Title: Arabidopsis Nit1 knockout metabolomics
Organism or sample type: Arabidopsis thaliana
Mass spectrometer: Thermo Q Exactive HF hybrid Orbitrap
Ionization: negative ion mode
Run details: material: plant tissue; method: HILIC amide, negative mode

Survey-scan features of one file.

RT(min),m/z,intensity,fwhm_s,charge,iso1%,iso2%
6.62,183.0153,4.8e5,5,-,-,-
6.62,72.9918,4.6e5,4,-,-,-
6.62,477.2600,2.7e5,2,-,-,-
6.62,337.1044,4.5e6,2,1,17,-
6.62,367.0937,1.3e6,3,1,24,-
6.62,220.0283,1.2e6,2,-,-,-
6.62,100.0028,1.0e6,4,-,-,-
6.62,128.8910,7.8e5,4,-,-,-
6.62,373.0811,5.5e5,3,1,21,-
6.63,163.0239,1.0e6,4,-,-,-
6.63,87.0074,7.3e5,5,-,-,-
6.63,139.9979,6.2e5,2,-,-,-
6.63,101.0232,6.0e5,9,-,-,-
6.63,89.0231,5.2e5,19,-,-,-
6.63,478.1544,5.2e5,2,-,-,-
6.63,514.1310,4.6e5,2,1,22,32
6.63,82.9706,3.5e5,4,-,-,-
6.63,103.0024,3.2e5,4,-,-,-
6.63,132.8853,2.9e5,4,-,-,-
6.63,176.0107,2.9e5,3,-,-,-
6.64,475.0652,8.9e5,3,1,24,34
6.64,80.9736,8.9e5,4,-,-,-
6.64,72.9418,6.8e5,4,-,-,-
6.65,94.9238,2.2e6,4,-,-,-
6.65,233.0962,4.7e5,3,-,-,-
6.65,731.1974,4.3e5,2,-,-,-
6.65,92.9268,3.0e6,3,-,-,-
6.65,112.9868,2.7e6,5,1,6,-
6.65,223.0973,1.7e6,3,1,16,-
6.65,427.1611,1.3e6,5,1,24,37
6.65,228.0371,1.3e6,6,-,-,-
6.65,182.0312,1.2e6,4,-,-,-
6.65,136.8906,1.2e6,7,-,-,-
6.65,219.0143,9.5e5,4,-,-,-
6.65,226.0121,9.4e5,5,-,-,-
6.65,130.8881,9.3e5,4,-,-,-
6.65,395.1923,8.8e5,2,1,18,-
6.65,70.9448,7.8e5,4,-,-,-
6.65,100.9324,7.7e5,16,-,-,-
6.65,185.0309,6.6e5,5,-,-,-
6.65,471.1510,6.4e5,5,1,24,-
6.65,406.0763,6.2e5,2,-,-,-
6.65,96.9684,4.7e5,4,-,-,-
6.65,389.1238,4.5e5,3,1,24,-
6.65,135.8937,4.5e5,9,-,-,-
6.65,156.8463,4.3e5,5,-,-,-
6.65,551.1779,4.3e5,2,-,-,-
6.65,353.1718,4.0e5,2,-,-,-
6.65,96.9209,3.7e5,3,-,-,-
6.65,331.1168,3.6e5,1,-,-,-
6.65,154.8491,3.5e5,5,-,-,-
6.65,468.0931,3.4e5,2,-,-,-
6.65,393.1770,3.1e5,2,-,-,-
6.65,198.0225,3.0e5,3,-,-,-
6.65,185.0217,2.9e5,4,-,-,-
6.65,84.7769,2.9e5,3,-,-,-
6.65,217.0293,2.9e5,5,-,-,-
6.65,144.8687,2.7e5,4,-,-,-
6.66,134.8936,4.0e6,9,-,-,-
6.66,164.8352,3.9e6,7,-,-,-
6.66,71.0125,3.1e6,3,-,-,-
6.66,208.9342,2.7e6,2,-,-,-
6.66,158.0450,2.5e6,7,-,-,-
6.66,175.0240,2.2e6,6,-,-,-
6.66,72.9918,1.8e6,4,-,-,-
6.66,775.1876,1.8e6,2,1,40,45
6.66,85.0282,1.7e6,5,1,5,-
6.66,145.0132,1.7e6,6,1,3,-
6.66,210.9307,1.6e6,2,-,-,-
6.66,349.1869,1.5e6,2,-,-,-
6.66,214.9960,1.4e6,3,-,-,-
6.66,204.0296,1.1e6,2,-,-,-
6.66,215.0324,1.1e6,5,-,-,-
6.66,289.1294,1.0e6,2,-,-,-
6.66,172.0066,1.0e6,2,-,-,-
6.66,190.0350,9.9e5,2,-,-,-
6.66,101.0232,9.9e5,5,-,-,-
6.66,147.0289,9.7e5,4,-,-,-
6.66,109.0283,9.6e5,2,-,-,-
6.66,108.9008,9.3e5,3,-,-,-
6.66,645.1238,9.3e5,2,-,-,-
6.66,230.9971,8.7e5,3,-,-,-
6.66,158.8461,8.6e5,3,-,-,-
6.66,239.0671,8.5e5,2,-,-,-
6.66,183.0292,8.5e5,2,-,-,-
6.66,405.0779,8.4e5,2,-,-,-
6.66,115.0024,8.3e5,3,-,-,-
6.66,176.0743,7.9e5,2,-,-,-
6.66,179.1070,7.4e5,3,-,-,-
6.66,83.0125,7.2e5,3,-,-,-
6.66,110.8978,6.7e5,3,-,-,-
6.66,120.0113,6.7e5,2,-,-,-
6.66,164.8385,6.7e5,5,-,-,-
6.66,277.1226,6.6e5,2,-,-,-
6.66,132.8668,6.1e5,20,-,-,-
6.66,245.0067,6.0e5,3,-,-,-
6.66,493.1192,5.8e5,2,-,-,-
6.66,132.0444,5.7e5,2,-,-,-
6.66,233.0304,5.3e5,3,-,-,-
6.66,369.0960,5.2e5,2,-,-,-
6.66,535.1464,5.2e5,3,1,22,-
6.66,188.0922,4.9e5,5,-,-,-
6.66,120.9953,4.7e5,3,-,-,-
6.66,321.1556,4.7e5,2,-,-,-
6.66,252.0079,4.6e5,2,-,-,-
6.66,170.8324,4.6e5,3,-,-,-
6.66,194.9053,4.4e5,2,-,-,-
6.66,216.9932,4.4e5,3,-,-,-
6.66,335.1349,4.3e5,2,-,-,-
6.66,189.0763,4.2e5,2,-,-,-
6.66,307.1401,4.2e5,2,-,-,-
6.66,165.0396,4.2e5,4,-,-,-
6.66,338.0887,4.1e5,2,-,-,-
6.66,212.9267,4.1e5,1,-,-,-
6.66,329.0155,4.0e5,2,-,-,-
6.66,319.0308,3.9e5,6,-,-,-
6.66,149.0234,3.8e5,2,-,-,-
6.66,355.1035,3.8e5,2,-,-,-
6.66,146.8657,3.7e5,4,-,-,-
6.66,181.0170,3.7e5,4,-,-,-
6.66,125.0232,3.6e5,2,-,-,-
6.66,200.0558,3.5e5,4,-,-,-
6.66,228.9798,3.2e5,3,-,-,-
6.66,647.1216,3.2e5,6,1,28,-
6.66,317.0701,3.1e5,1,-,-,-
6.66,247.0038,3.0e5,2,-,-,-
6.66,249.0547,3.0e5,2,-,-,-
6.66,228.9293,2.9e5,4,-,-,-
6.66,168.8354,2.9e5,2,-,-,-
6.66,196.9852,2.8e5,2,-,-,-
6.66,288.9082,2.8e5,1,-,-,-
6.66,216.0509,2.8e5,4,-,-,-
6.66,305.0881,2.7e5,2,-,-,-
6.66,132.0291,2.6e5,3,-,-,-
6.67,100.0028,3.5e6,4,-,-,-
6.67,149.0445,2.7e6,2,-,-,-
6.67,259.0824,2.3e6,2,1,12,-
6.67,408.0786,1.7e6,3,1,15,-
6.67,317.1009,7.6e5,2,-,-,-
6.67,124.0392,6.5e5,2,-,-,-
6.67,135.0288,5.4e5,2,-,-,-
6.67,341.0877,5.0e5,3,-,-,-
6.67,337.0699,3.7e5,2,-,-,-
6.67,203.0556,2.8e5,3,-,-,-
6.67,321.0384,3.2e6,3,1,12,30
6.67,155.8647,6.8e5,4,-,-,-
6.67,263.1169,5.0e5,3,-,-,-
6.68,91.0024,1.8e6,3,-,-,-
6.68,691.1741,8.5e5,2,1,29,-
6.68,507.0997,4.5e5,2,-,-,-
6.68,540.1397,4.1e5,3,-,-,-
6.68,537.1102,3.9e5,2,-,-,-
6.68,186.0401,3.4e5,3,-,-,-
6.69,631.1525,1.9e6,2,1,30,-
6.69,71.2650,5.4e5,4,-,-,-
6.69,108.0206,5.1e5,3,-,-,-
6.69,231.9314,4.7e5,4,-,-,-
6.69,152.0104,3.0e5,3,-,-,-
6.69,71.2663,3.0e5,3,-,-,-
6.69,154.9977,2.8e5,7,-,-,-
6.70,571.1311,3.5e6,2,1,26,-
6.70,477.0889,3.0e6,3,1,22,6
6.70,348.0574,2.0e6,3,1,10,-
6.70,201.8015,1.0e6,4,-,-,-
6.70,480.1184,9.6e5,2,1,22,-
6.70,205.8392,7.3e5,4,-,-,-
6.70,207.8363,6.7e5,4,-,-,-
6.70,152.0013,5.6e5,2,-,-,-
6.70,193.8149,4.9e5,4,-,-,-
6.70,445.9034,4.5e5,2,-,-,-
6.70,241.0466,4.3e5,4,-,-,-
6.70,459.0783,4.1e5,3,1,24,-
6.70,447.9007,3.6e5,3,-,-,-
6.70,419.1098,3.0e5,3,-,-,-
6.70,625.1417,2.8e5,2,-,-,-
6.70,115.0025,3.7e5,4,-,-,-
6.71,254.0154,3.3e6,5,-,-,-
6.71,91.0024,1.9e6,6,-,-,-
6.71,110.8978,7.2e5,2,-,-,-
6.71,337.1044,4.4e5,2,-,-,-
6.71,181.8368,3.9e5,2,-,-,-
6.71,358.9943,3.9e5,2,-,-,-
6.71,350.0732,3.1e5,3,-,-,-
6.72,108.9008,1.1e6,2,-,-,-
6.72,321.0916,6.6e5,2,1,15,-
6.72,236.0045,6.4e5,5,-,-,-
6.72,135.9198,5.5e5,2,-,-,-
6.72,162.9390,3.7e5,2,-,-,-
6.72,129.0375,3.0e5,10,-,-,-
6.72,365.0813,2.6e5,3,-,-,-
6.73,463.0491,1.1e6,2,1,23,-
6.73,118.9296,7.1e5,2,-,-,-
6.73,124.9902,3.9e5,1,-,-,-
6.73,147.0653,3.8e5,2,-,-,-
6.73,219.0143,9.7e5,4,-,-,-
6.73,286.8536,2.7e5,2,-,-,-
6.74,584.1628,4.2e5,2,1,25,-
6.74,377.0446,4.1e5,2,-,-,-
6.74,253.0020,3.4e5,2,-,-,-
6.75,203.0821,9.8e5,2,1,13,-
6.75,129.9617,4.4e5,2,-,-,-
6.75,287.0441,4.3e5,2,1,13,-
6.76,124.9903,1.1e6,2,-,-,-
6.77,164.0708,4.3e6,2,1,10,-
6.77,61.9870,3.2e6,6,-,-,-
6.77,248.0330,1.7e6,2,1,11,6
6.77,233.0777,1.3e6,3,1,8,-
6.78,739.2107,6.0e5,2,1,38,12
6.78,143.0452,5.9e5,3,1,6,-
6.78,378.2036,4.6e5,2,1,25,-
6.78,128.9838,3.7e5,2,-,-,-
6.81,128.9526,7.4e5,4,-,-,-
6.82,128.9831,4.1e5,4,-,-,-
6.82,343.1070,4.7e5,3,1,11,-
6.84,91.0024,1.4e6,5,-,-,-
6.84,287.0829,3.9e5,2,1,21,-
6.85,128.9847,1.5e6,7,-,-,-
6.86,339.1086,4.4e5,3,1,16,-
6.87,128.9525,1.1e6,6,-,-,-
6.88,128.9483,2.6e5,6,-,-,-
6.89,129.9617,4.0e6,6,-,-,-
6.90,478.0886,4.2e5,2,1,23,-
6.90,562.0498,3.2e5,2,-,-,-
6.90,130.0861,6.7e5,3,-,-,-
6.91,718.6890,7.5e5,7,-,-,-
6.91,74.2202,3.5e5,7,-,-,-
6.92,632.7287,2.4e6,7,1,11,49
6.93,800.6522,7.0e5,7,1,26,57
6.93,384.8396,5.6e5,7,-,-,-
6.93,468.8013,4.3e5,7,-,-,-
6.93,131.9599,3.5e5,8,-,-,-
6.93,636.7256,3.3e5,6,-,-,-
6.93,297.8857,1.4e6,7,-,-,-
6.93,716.6905,1.1e6,7,1,15,-
6.93,552.7634,4.3e5,7,-,-,-
6.94,128.9629,1.7e6,8,1,4,-
6.94,128.9327,1.5e6,4,-,-,-
6.94,128.9854,1.5e6,4,-,-,-
6.96,128.9867,3.5e5,1,-,-,-
6.98,61.9870,1.6e6,3,-,-,-
6.98,352.1040,5.1e5,2,1,16,3
6.98,220.0468,4.4e5,2,-,-,-
6.98,449.1416,3.3e5,2,1,19,-
6.99,169.0399,2.7e5,3,1,11,-
6.99,129.9618,2.8e5,5,-,-,-
7.02,145.9487,3.8e5,3,-,-,-
7.02,101.0232,3.3e5,15,-,-,-
7.03,61.9870,2.6e6,4,-,-,-
7.03,219.0143,1.3e6,11,1,8,-
7.03,129.0182,5.0e5,3,-,-,-
7.03,327.1298,3.8e5,3,1,14,-
7.03,181.0710,4.2e5,3,1,7,-
7.03,277.1194,3.4e5,2,1,18,-
7.03,325.1075,2.9e5,2,1,13,-
7.06,341.1243,2.9e5,3,1,18,-
7.06,101.0232,6.8e5,3,-,-,-
7.06,89.0231,6.0e5,3,-,-,-
7.07,130.0862,2.0e6,3,1,7,-
7.07,214.0483,6.0e5,3,1,6,7
7.07,351.1775,5.6e5,3,1,16,-
7.08,266.0883,2.1e6,8,1,10,2
7.08,220.0823,1.1e6,7,1,9,1
7.08,145.9487,6.9e5,4,-,-,-
7.09,101.0232,7.2e5,3,-,-,-
7.09,99.0075,5.5e5,6,-,-,-
7.11,345.0829,2.8e5,3,1,16,-
7.11,299.0774,2.6e5,3,1,17,-
7.13,100.9324,2.6e5,3,-,-,-
7.13,89.0232,1.4e6,3,-,-,-
7.13,330.1197,1.1e6,4,1,15,3
7.13,129.0182,6.8e5,8,-,-,-
7.13,352.1041,6.4e5,3,1,19,-
7.14,189.0398,2.6e6,3,1,7,1
7.14,91.0024,1.7e6,21,-,-,-
7.14,196.0279,1.3e6,6,1,5,4
7.14,99.0075,7.1e5,10,1,5,-
7.14,145.9487,6.4e5,4,-,-,-
7.14,467.1409,3.4e5,2,1,18,-
7.18,340.1263,5.0e5,3,1,11,-
7.19,101.0232,8.9e5,4,-,-,-
7.19,100.9324,3.7e5,4,-,-,-
7.19,87.0075,3.4e5,4,-,-,-
7.19,341.1091,2.6e5,5,1,14,-
7.19,89.0231,4.3e6,5,-,-,-
7.19,269.0880,2.0e6,3,1,10,2
7.19,321.0651,3.4e5,3,-,-,-
7.21,329.0881,5.2e5,3,1,16,-
7.21,210.0438,4.7e5,3,1,7,-
7.22,131.0339,5.2e5,3,-,-,-
7.23,75.0074,1.0e6,8,-,-,-
7.23,464.0726,8.7e5,2,1,14,11
7.23,100.9324,6.3e5,5,-,-,-
7.23,116.0341,3.8e5,2,-,-,-
7.24,327.1298,7.3e5,4,-,-,-
7.24,85.0282,5.9e5,7,-,-,-
7.24,162.9390,4.8e5,10,-,-,-
7.25,296.0988,4.9e5,3,-,-,-
7.26,91.0024,1.6e6,2,-,-,-
7.28,161.0446,4.7e6,4,-,-,-
7.28,143.0339,3.3e6,4,-,-,-
7.28,101.0232,2.8e6,5,-,-,-
7.29,85.0282,6.8e5,3,-,-,-
7.30,259.0494,3.9e6,2,1,8,5
7.30,128.0342,2.6e6,22,-,-,-
7.30,255.0722,2.5e6,9,1,10,2
7.30,223.0644,9.5e5,9,1,10,-
7.30,209.0087,7.8e5,2,-,-,-
7.30,155.0089,6.2e5,2,-,-,-
7.30,239.0196,5.8e5,2,-,-,-
7.30,78.9846,5.7e5,2,-,-,-
7.30,147.0653,3.8e5,15,-,-,-
7.30,111.0188,3.2e5,3,-,-,-
7.30,226.9962,2.7e5,13,-,-,-
7.30,148.0427,2.6e6,2,-,-,-
7.30,340.1250,2.2e6,3,1,14,2
7.30,111.0076,7.7e5,3,-,-,-
7.30,116.0342,4.7e5,3,-,-,-
7.31,91.0024,1.7e6,15,-,-,-
7.32,100.9324,9.1e5,3,-,-,-
7.33,227.0194,7.6e5,4,1,13,-
7.33,428.1961,3.5e5,2,-,-,-
7.33,75.0074,6.5e5,9,-,-,-
7.33,179.0980,4.1e5,5,-,-,-
7.33,219.0771,3.2e5,3,-,-,-
7.33,399.1410,3.0e5,2,-,-,-
7.33,201.0875,3.0e5,3,-,-,-
7.35,95.0126,9.8e5,5,-,-,-
7.35,403.1249,5.4e5,3,1,19,-
7.35,228.0333,4.0e5,3,-,-,-
7.36,385.1142,2.7e6,3,1,15,-
7.36,85.0282,1.7e6,5,-,-,-
7.36,469.0755,3.3e5,2,-,-,-
7.37,131.0339,4.2e6,4,-,-,-
7.38,179.0454,6.3e5,3,-,-,-
7.38,176.0016,5.3e5,5,-,-,-
7.38,231.0984,3.9e5,3,-,-,-
7.38,242.0632,2.6e5,9,-,-,-
7.39,128.9584,2.9e6,5,-,-,-
7.39,142.9976,2.8e6,19,-,-,-
7.39,158.0450,2.8e6,24,1,6,-
7.39,313.1143,2.7e6,12,-,-,-
7.39,315.0724,2.0e6,3,1,19,-
7.39,244.1189,2.0e6,4,1,10,-
7.39,95.0126,1.5e6,3,-,-,-
7.39,194.0486,1.2e6,5,-,-,-
7.39,338.1095,1.0e6,14,-,-,-
7.39,226.0354,9.1e5,3,-,-,-
7.39,383.0654,9.0e5,12,1,20,-
7.39,169.0399,8.6e5,2,-,-,-
7.39,339.1121,7.3e5,3,-,-,-
7.39,73.0282,7.0e5,11,-,-,-
7.39,344.0988,5.3e5,4,1,11,-
7.39,374.1124,4.8e5,7,-,-,-
7.39,63.9912,4.6e5,14,-,-,-
7.39,217.0360,4.2e5,8,-,-,-
7.39,401.0758,4.2e5,7,-,-,-
7.39,264.0726,3.6e5,7,-,-,-
7.39,227.0655,3.5e5,10,-,-,-
7.39,60.5135,3.1e5,9,-,-,-
7.39,187.0718,2.8e5,3,-,-,-
7.39,174.0401,2.8e5,6,-,-,-
7.40,322.1145,1.8e6,3,1,14,-
7.40,142.0499,1.6e6,3,-,-,-
7.40,299.0985,7.6e5,7,1,9,-
7.40,495.1366,4.3e5,3,-,-,-
7.40,107.0337,3.9e5,8,-,-,-
7.40,132.0372,3.9e5,5,-,-,-
7.40,120.9953,2.7e5,4,-,-,-
7.40,112.0392,2.7e5,5,-,-,-
7.40,115.9195,2.8e5,17,-,-,-
7.41,85.0282,2.9e6,4,1,6,-
7.41,179.0460,8.0e5,5,-,-,-
7.41,323.0806,7.1e5,2,-,-,-
7.41,72.0159,6.6e5,11,1,9,-
7.41,97.0282,5.1e5,12,-,-,-
7.41,87.0438,3.9e5,5,-,-,-
7.41,62.9840,2.7e5,4,-,-,-
7.41,99.0439,2.7e5,9,-,-,-
7.41,208.0611,2.7e5,2,-,-,-
7.41,179.0381,2.6e5,6,-,-,-
7.42,149.0445,4.7e6,11,-,-,-
7.42,129.0182,1.7e6,8,-,-,-
7.42,125.0233,1.5e6,8,-,-,-
7.42,553.1417,1.3e6,2,1,21,-
7.42,99.0075,1.2e6,11,-,-,-
7.42,154.9977,1.2e6,12,-,-,-
7.42,233.0301,8.8e5,3,-,-,-
7.42,179.0645,7.9e5,10,-,-,-
7.42,163.0239,7.7e5,17,-,-,-
7.42,83.0126,7.4e5,8,-,-,-
7.42,179.0997,7.3e5,8,-,-,-
7.42,223.0246,6.6e5,3,-,-,-
7.42,367.1053,6.3e5,6,-,-,-
7.42,179.0133,6.3e5,4,-,-,-
7.42,353.0728,6.2e5,8,-,-,-
7.42,60.5126,5.7e5,12,-,-,-
7.42,218.0489,5.6e5,2,-,-,-
7.42,403.1249,5.2e5,3,-,-,-
7.42,388.1252,4.6e5,2,-,-,-
7.42,370.0638,4.3e5,4,-,-,-
